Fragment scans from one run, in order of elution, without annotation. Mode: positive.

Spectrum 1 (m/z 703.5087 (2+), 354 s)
[102.0678, 12], [105.0701, 8], [117.0913, 16], [119.0860, 11], [124.0809, 9]
[133.0862, 100], [177.1126, 44], [184.0733, 15], [199.1254, 8], [221.1386, 14]
[384.3272, 29], [385.3297, 58], [386.3331, 17], [401.3566, 19], [402.3560, 31]
[403.3605, 14], [666.5993, 13], [667.6066, 23]

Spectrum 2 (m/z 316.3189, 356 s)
[213.2050, 1], [217.0588, 1], [316.3191, 100]

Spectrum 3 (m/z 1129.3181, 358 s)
[91.0580, 42], [149.0453, 31], [167.0557, 58], [221.0842, 24], [225.0434, 60]
[226.0439, 14], [239.0951, 91], [240.0959, 22], [285.0104, 36], [299.0622, 100]
[300.0628, 31], [344.9788, 14], [355.0702, 78], [356.0704, 34], [359.0291, 91]
[360.0292, 36], [415.0373, 15], [429.0864, 20]

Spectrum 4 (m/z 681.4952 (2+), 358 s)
[97.1015, 4], [100.1126, 16], [102.0678, 3], [105.0704, 11], [117.0915, 4]
[133.0862, 30], [155.0992, 3], [177.1126, 14], [184.0739, 3], [364.3577, 16]
[381.3845, 66], [384.3264, 15], [400.3223, 9], [401.3497, 6], [417.3478, 12]
[583.2607, 4], [639.3203, 7], [645.6303, 100]

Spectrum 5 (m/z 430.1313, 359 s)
[97.0112, 100], [430.1317, 6]

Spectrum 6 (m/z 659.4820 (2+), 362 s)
[97.1016, 10], [102.0681, 15], [111.1175, 5], [117.0914, 9], [123.1171, 5]
[124.0812, 8], [131.0707, 8], [133.0862, 100], [146.0937, 5], [155.0992, 11]
[164.8816, 3], [168.1069, 4], [177.1123, 36], [177.4073, 3], [199.1255, 8]
[221.1382, 13], [233.1756, 3], [373.3416, 5]

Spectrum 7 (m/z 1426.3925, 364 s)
[149.0453, 34], [167.0559, 53], [221.0852, 30], [225.0434, 68], [239.0954, 92]
[240.0966, 23], [285.0107, 28], [299.0622, 100], [300.0623, 27], [301.0599, 14]
[355.0705, 59], [356.0739, 22], [357.0680, 12], [359.0291, 58], [360.0308, 23]
[361.0272, 14], [415.0370, 15], [418.9953, 11]

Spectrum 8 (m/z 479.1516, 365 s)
[97.0112, 100], [215.6122, 1], [215.6918, 2], [215.7148, 1], [479.1520, 8]

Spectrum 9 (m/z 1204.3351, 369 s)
[91.0580, 29], [149.0450, 27], [167.0554, 58], [221.0848, 27], [225.0434, 50]
[239.0952, 83], [240.0956, 21], [285.0094, 33], [299.0620, 100], [300.0631, 29]
[301.0607, 21], [344.9755, 17], [355.0707, 54], [356.0710, 20], [357.0692, 17]
[359.0290, 70], [360.0301, 28], [361.0276, 24]

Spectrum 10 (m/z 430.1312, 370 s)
[97.0112, 100], [215.2634, 4], [430.1318, 5]

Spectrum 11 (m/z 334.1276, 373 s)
[95.0856, 1], [274.1092, 4], [294.1152, 100], [314.1214, 74], [334.1277, 37]

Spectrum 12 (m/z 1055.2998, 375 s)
[73.0475, 58], [91.0580, 47], [149.0449, 29], [167.0559, 56], [221.0850, 22]
[225.0430, 44], [239.0953, 81], [240.0961, 22], [281.0510, 14], [285.0104, 30]
[299.0620, 100], [300.0634, 37], [344.9768, 16], [355.0706, 74], [356.0705, 43]
[359.0291, 64], [360.0284, 31], [415.0369, 17]

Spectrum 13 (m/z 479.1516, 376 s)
[97.0112, 100], [479.1523, 7]

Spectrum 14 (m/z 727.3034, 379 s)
[60.9206, 2], [60.9240, 2], [67.9589, 1], [75.8870, 1], [89.0601, 1]
[138.8493, 1], [184.0734, 2], [333.7948, 1], [341.3312, 1], [537.9001, 1]
[605.9758, 1], [701.7369, 2], [727.3038, 100]

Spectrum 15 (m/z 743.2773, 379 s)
[60.9212, 35], [60.9242, 19], [109.1019, 19], [167.8887, 17], [184.0739, 100]
[317.2355, 19], [358.9735, 20], [604.0114, 18], [611.6010, 19], [663.5753, 27]
[701.7521, 34]

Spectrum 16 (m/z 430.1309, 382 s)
[97.0112, 100], [215.2621, 2], [430.1318, 7]

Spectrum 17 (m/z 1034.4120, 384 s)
[107.0498, 5], [135.0807, 100], [161.0601, 6], [211.1127, 13], [251.1432, 56]
[255.1018, 79], [295.1331, 96], [345.1857, 12], [389.1762, 5], [509.1978, 13]
[549.2285, 22], [585.2335, 7], [625.2607, 8], [763.2859, 6], [803.3185, 6]
[839.3207, 8], [879.3521, 8], [973.3956, 42]

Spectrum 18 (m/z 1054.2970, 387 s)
[73.0475, 43], [91.0579, 34], [149.0453, 27], [167.0558, 49], [216.1014, 23]
[221.0851, 21], [225.0432, 43], [239.0952, 73], [281.0513, 16], [285.0101, 34]
[299.0620, 100], [341.0204, 8], [344.9772, 15], [355.0703, 85], [359.0290, 63]
[415.0368, 20], [418.9959, 10], [429.0899, 12]

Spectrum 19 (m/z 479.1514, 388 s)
[97.0112, 100], [479.1516, 7]

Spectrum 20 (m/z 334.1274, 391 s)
[219.0374, 1], [274.1093, 4], [294.1151, 100], [314.1214, 69], [334.1277, 33]

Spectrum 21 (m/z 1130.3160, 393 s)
[91.0580, 38], [149.0454, 37], [167.0558, 57], [221.0849, 32], [225.0432, 64]
[239.0953, 89], [240.0960, 23], [285.0098, 33], [299.0622, 100], [300.0626, 29]
[301.0612, 28], [355.0706, 74], [356.0709, 30], [357.0694, 22], [359.0284, 79]
[360.0285, 33], [361.0280, 24], [429.0901, 19]

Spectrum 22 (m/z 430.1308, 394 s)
[97.0112, 100], [430.1316, 6]

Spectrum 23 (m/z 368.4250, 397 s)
[60.0816, 1], [368.4256, 100]

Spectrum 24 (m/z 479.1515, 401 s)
[97.0112, 100], [479.1525, 8]

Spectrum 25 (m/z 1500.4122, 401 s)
[149.0450, 31], [167.0559, 54], [221.0851, 34], [225.0432, 70], [226.0441, 12]
[239.0954, 96], [240.0972, 18], [285.0103, 28], [299.0623, 100], [300.0653, 23]
[344.9779, 15], [355.0697, 50], [356.0708, 14], [359.0290, 65], [360.0287, 22]
[361.0287, 12], [418.9947, 12], [429.0910, 12]

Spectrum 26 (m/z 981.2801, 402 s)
[73.0475, 49], [91.0580, 51], [149.0450, 21], [167.0558, 59], [221.0847, 23]
[225.0431, 43], [239.0952, 62], [240.0965, 15], [281.0515, 13], [285.0090, 24]
[299.0621, 100], [300.0630, 39], [344.9784, 14], [355.0702, 39], [356.0709, 26]
[359.0282, 76], [360.0296, 43], [415.0362, 21]

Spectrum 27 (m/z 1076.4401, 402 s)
[311.1688, 55], [380.1199, 40], [520.4149, 37], [533.9438, 37], [703.5416, 100]
[703.6713, 48], [1024.3510, 57]

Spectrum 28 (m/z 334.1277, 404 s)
[274.1089, 3], [294.1153, 100], [314.1216, 74], [334.1279, 36]

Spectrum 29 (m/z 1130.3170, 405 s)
[91.0579, 42], [149.0450, 36], [167.0556, 67], [221.0840, 35], [225.0431, 66]
[239.0953, 100], [240.0964, 26], [285.0101, 39], [299.0621, 100], [300.0619, 33]
[301.0603, 23], [355.0705, 80], [356.0712, 28], [357.0695, 28], [359.0286, 80]
[360.0284, 30], [361.0278, 28], [429.0900, 23]

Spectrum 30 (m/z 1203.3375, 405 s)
[91.0581, 31], [149.0452, 24], [167.0559, 59], [221.0847, 26], [225.0433, 65]
[239.0953, 91], [240.0966, 20], [281.0522, 17], [285.0097, 29], [299.0620, 100]
[300.0636, 30], [344.9779, 13], [355.0700, 53], [356.0704, 19], [359.0289, 76]
[360.0295, 26], [415.0367, 15], [429.0908, 15]

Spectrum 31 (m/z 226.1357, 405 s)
[151.0888, 1], [208.1249, 1], [226.1358, 100]

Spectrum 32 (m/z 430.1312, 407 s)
[97.0112, 100], [430.1319, 6]

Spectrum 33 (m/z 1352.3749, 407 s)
[149.0450, 30], [167.0557, 51], [221.0850, 25], [225.0432, 68], [226.0439, 16]
[239.0954, 90], [240.0964, 19], [285.0108, 31], [299.0623, 100], [300.0620, 31]
[301.0600, 20], [301.6830, 22], [355.0699, 62], [356.0707, 23], [359.0294, 68]
[360.0288, 19], [361.0272, 17], [415.0393, 18]

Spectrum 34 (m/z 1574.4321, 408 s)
[149.0449, 21], [167.0556, 55], [221.0841, 35], [225.0432, 75], [226.0438, 16]
[227.0216, 13], [239.0954, 100], [240.0966, 19], [285.0096, 34], [299.0624, 98]
[300.0621, 25], [344.9800, 13], [355.0694, 52], [356.0723, 14], [357.0657, 14]
[359.0286, 63], [360.0282, 16], [706.1774, 15]

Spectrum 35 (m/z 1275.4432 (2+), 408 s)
[175.1332, 100], [180.3107, 9], [233.1745, 56], [239.0956, 17], [291.2155, 17]
[299.0635, 17], [355.0685, 19], [359.0287, 19], [702.0218, 14], [807.3145, 37]
[808.3175, 21]

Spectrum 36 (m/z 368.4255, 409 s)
[60.0816, 1], [368.4256, 100]

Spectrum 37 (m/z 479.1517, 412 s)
[97.0112, 100], [218.4638, 1], [479.1522, 6]

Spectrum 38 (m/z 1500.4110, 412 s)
[149.0451, 32], [167.0559, 58], [221.0851, 22], [225.0433, 63], [239.0952, 93]
[240.0957, 17], [285.0098, 31], [299.0622, 100], [300.0623, 21], [344.9778, 16]
[355.0699, 51], [356.0708, 22], [357.0676, 14], [359.0288, 52], [360.0298, 14]
[415.0372, 14], [429.0889, 14], [708.7708, 14]

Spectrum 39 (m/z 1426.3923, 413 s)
[149.0452, 32], [167.0559, 63], [221.0845, 28], [225.0434, 67], [239.0954, 99]
[240.0958, 17], [281.0508, 15], [285.0110, 26], [299.0617, 100], [300.0626, 27]
[301.0596, 14], [355.0713, 60], [356.0721, 19], [359.0285, 69], [360.0306, 25]
[361.0268, 15], [415.0363, 15], [429.0869, 14]

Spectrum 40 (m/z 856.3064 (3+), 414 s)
[184.0737, 100], [185.0764, 1], [233.1746, 4], [291.2172, 2], [301.6801, 2]
[715.5291, 2], [838.5974, 13]

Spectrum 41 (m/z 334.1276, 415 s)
[274.1094, 4], [294.1151, 100], [314.1213, 75], [334.1276, 36]

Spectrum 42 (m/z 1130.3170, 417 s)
[91.0580, 54], [149.0450, 32], [167.0557, 63], [221.0850, 32], [225.0431, 64]
[239.0953, 98], [240.0959, 25], [285.0102, 38], [299.0620, 100], [300.0630, 29]
[301.0604, 26], [355.0705, 77], [356.0726, 30], [357.0680, 26], [359.0289, 81]
[360.0295, 34], [361.0264, 25], [429.0901, 21]

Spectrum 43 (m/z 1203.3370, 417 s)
[91.0579, 34], [149.0451, 27], [167.0558, 62], [221.0848, 25], [225.0432, 61]
[226.0446, 15], [239.0953, 86], [240.0966, 19], [285.0105, 35], [299.0621, 100]
[300.0630, 32], [344.9767, 16], [355.0707, 62], [356.0717, 24], [359.0289, 79]
[360.0303, 29], [415.0384, 16], [429.0900, 20]

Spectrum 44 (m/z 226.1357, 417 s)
[151.0882, 1], [208.1257, 1], [226.1358, 100]

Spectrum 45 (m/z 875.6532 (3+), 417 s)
[184.0736, 100], [185.0776, 9], [233.1748, 37], [234.1791, 3], [251.1854, 4]
[253.1919, 3], [291.2165, 15], [301.6853, 7], [349.2602, 8], [359.0289, 4]
[367.2687, 5], [407.3006, 5], [425.3115, 4], [483.3517, 5], [575.5063, 3]
[702.1643, 6], [790.5958, 4], [1755.3928, 3]

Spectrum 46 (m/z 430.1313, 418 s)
[97.0112, 100], [430.1322, 6]

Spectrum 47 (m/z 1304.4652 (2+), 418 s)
[206.4262, 10], [215.1288, 18], [215.1653, 11], [216.0476, 100], [233.1752, 94]
[291.2174, 24], [349.2569, 12], [964.7212, 12], [1952.4873, 12]

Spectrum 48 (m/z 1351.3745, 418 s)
[149.0454, 28], [167.0560, 46], [221.0850, 27], [225.0431, 56], [239.0952, 91]
[240.0962, 16], [281.0517, 15], [285.0106, 29], [299.0625, 100], [300.0638, 21]
[341.0181, 10], [344.9787, 11], [355.0705, 61], [356.0720, 21], [359.0286, 59]
[360.0292, 23], [415.0378, 13], [429.0899, 14]

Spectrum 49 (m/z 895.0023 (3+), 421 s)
[184.0738, 100], [185.0759, 8], [217.9106, 36], [231.1602, 8], [233.1749, 84]
[234.1775, 7], [262.1960, 7], [291.2185, 32], [309.2284, 10], [331.6267, 7]
[349.2607, 8], [407.2996, 15], [465.3426, 6], [595.4740, 7], [599.5063, 11]
[616.4632, 7], [711.5189, 8], [1058.5487, 7]

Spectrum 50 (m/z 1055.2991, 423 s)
[73.0475, 58], [91.0579, 41], [149.0451, 31], [167.0558, 47], [215.8613, 15]
[221.0850, 25], [225.0433, 53], [239.0953, 72], [240.0964, 18], [285.0103, 35]
[299.0622, 100], [300.0630, 37], [344.9764, 15], [355.0703, 72], [356.0711, 38]
[359.0288, 58], [360.0304, 26], [415.0388, 20]

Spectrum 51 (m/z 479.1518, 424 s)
[97.0112, 100], [479.1521, 7]

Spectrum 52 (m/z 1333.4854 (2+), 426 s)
[230.1466, 13], [233.1754, 100], [291.2184, 22], [299.0636, 24], [301.6237, 19]
[322.2685, 16], [349.2574, 18], [355.0719, 19], [359.0298, 24], [707.0741, 31]
[707.1926, 30], [2447.3655, 18]

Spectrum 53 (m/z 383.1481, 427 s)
[57.0706, 1], [81.0705, 1], [95.0858, 1], [109.1014, 1], [210.0903, 1]
[216.9191, 2], [327.0783, 1], [343.1357, 31], [360.0291, 1], [363.1418, 14]
[383.1483, 100]

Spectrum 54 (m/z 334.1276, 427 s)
[274.1083, 4], [294.1152, 100], [314.1215, 75], [334.1278, 36]

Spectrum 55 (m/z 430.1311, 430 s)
[97.0112, 100], [430.1317, 6]

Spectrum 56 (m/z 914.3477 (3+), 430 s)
[195.1491, 14], [215.1643, 9], [227.2004, 23], [231.1597, 12], [233.1753, 100]
[234.1786, 14], [262.1952, 14], [291.2170, 35], [349.2574, 23], [367.2715, 8]
[407.2993, 19], [425.3111, 8], [465.3484, 9], [500.3788, 8], [702.3419, 15]
[732.5410, 9], [964.7098, 8], [2298.4333, 8]

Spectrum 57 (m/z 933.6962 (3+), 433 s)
[195.1497, 13], [204.1548, 8], [215.1645, 9], [233.1752, 100], [291.2167, 36]
[296.8500, 8], [301.6817, 13], [309.2262, 8], [349.2583, 20], [407.3027, 19]
[483.3549, 9], [616.4642, 8], [674.5037, 10], [702.4631, 11], [732.5453, 10]
[763.2578, 7], [923.5150, 8], [2430.6421, 8]

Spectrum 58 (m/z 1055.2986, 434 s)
[73.0475, 58], [91.0579, 34], [149.0450, 32], [167.0556, 47], [215.8706, 28]
[221.0845, 27], [225.0432, 41], [239.0952, 67], [240.0960, 18], [285.0098, 38]
[299.0620, 100], [300.0626, 37], [344.9737, 14], [355.0703, 72], [356.0710, 40]
[359.0288, 57], [360.0303, 26], [415.0366, 18]

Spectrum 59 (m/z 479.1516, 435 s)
[97.0112, 100], [218.4833, 1], [479.1524, 8]

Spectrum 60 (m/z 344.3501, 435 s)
[241.2352, 1], [344.3504, 100]

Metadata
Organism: Danio rerio
MS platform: Thermo Q Exactive HF-X Orbitrap
Method: reversed phase C18, positive/negative switching, lipidomics
Genotype: wild type
Time: 4 weeks
Material: muscle
This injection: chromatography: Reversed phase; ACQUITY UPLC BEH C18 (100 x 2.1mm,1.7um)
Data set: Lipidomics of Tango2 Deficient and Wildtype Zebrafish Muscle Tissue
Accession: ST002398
